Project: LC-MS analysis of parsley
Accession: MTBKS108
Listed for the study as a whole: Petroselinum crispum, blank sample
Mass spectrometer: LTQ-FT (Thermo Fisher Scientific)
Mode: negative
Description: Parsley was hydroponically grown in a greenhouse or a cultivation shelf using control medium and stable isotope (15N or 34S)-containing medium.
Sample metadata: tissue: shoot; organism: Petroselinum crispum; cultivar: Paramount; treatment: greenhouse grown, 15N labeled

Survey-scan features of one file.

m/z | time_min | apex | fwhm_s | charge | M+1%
777.3253 | 41.55 | 2.5e4 | 27 | - | -
535.2383 | 41.55 | 2.1e4 | 24 | - | -
693.1640 | 41.55 | 1.6e4 | 23 | - | -
647.2190 | 41.55 | 1.1e4 | 28 | - | -
609.2786 | 41.55 | 1.1e4 | 47 | - | -
325.0931 | 41.61 | 1.4e5 | 25 | 1 | 15
335.1713 | 41.61 | 6.3e4 | 17 | - | -
927.3087 | 41.61 | 5.5e4 | 25 | - | -
539.2350 | 41.61 | 3.8e4 | 40 | - | -
477.1690 | 41.61 | 3.5e4 | 17 | - | -
895.3829 | 41.61 | 3.2e4 | 17 | - | -
1009.4548 | 41.61 | 3.1e4 | 12 | - | -
221.0670 | 41.61 | 2.1e4 | 32 | - | -
779.2644 | 41.61 | 1.8e4 | 25 | - | -
764.3522 | 41.61 | 1.2e4 | 19 | - | -
413.1855 | 41.69 | 1.4e5 | 19 | 1 | 18
971.4358 | 41.69 | 1.2e5 | 17 | 1 | 38
375.1662 | 41.69 | 1.0e5 | 32 | - | -
893.3662 | 41.69 | 6.9e4 | 17 | 1 | 48
801.2951 | 41.69 | 5.7e4 | 31 | 1 | 38
607.2615 | 41.69 | 4.4e4 | 17 | - | -
429.1766 | 41.69 | 2.5e4 | 19 | - | -
453.1391 | 41.69 | 2.0e4 | 24 | - | -
311.0983 | 41.69 | 1.7e4 | 35 | - | -
479.2180 | 41.69 | 1.6e4 | 31 | - | -
251.0775 | 41.69 | 1.6e4 | 21 | - | -
551.2380 | 41.69 | 1.1e4 | 40 | - | -
799.3025 | 41.76 | 1.4e5 | 19 | - | -
511.1452 | 41.76 | 1.3e5 | 16 | 1 | 30
263.0928 | 41.76 | 8.8e4 | 19 | - | -
853.3726 | 41.76 | 8.7e4 | 31 | 1 | 44
903.4141 | 41.76 | 5.9e4 | 11 | - | -
469.1351 | 41.76 | 3.8e4 | 24 | - | -
771.3589 | 41.76 | 3.7e4 | 16 | - | -
931.3358 | 41.76 | 2.0e4 | 43 | - | -
959.3981 | 41.76 | 1.7e4 | 28 | - | -
423.1302 | 41.83 | 5.6e4 | 28 | - | -
653.3041 | 41.83 | 5.3e4 | 19 | - | -
639.2482 | 41.83 | 4.7e4 | 16 | - | -
191.0564 | 41.83 | 2.9e4 | 40 | - | -
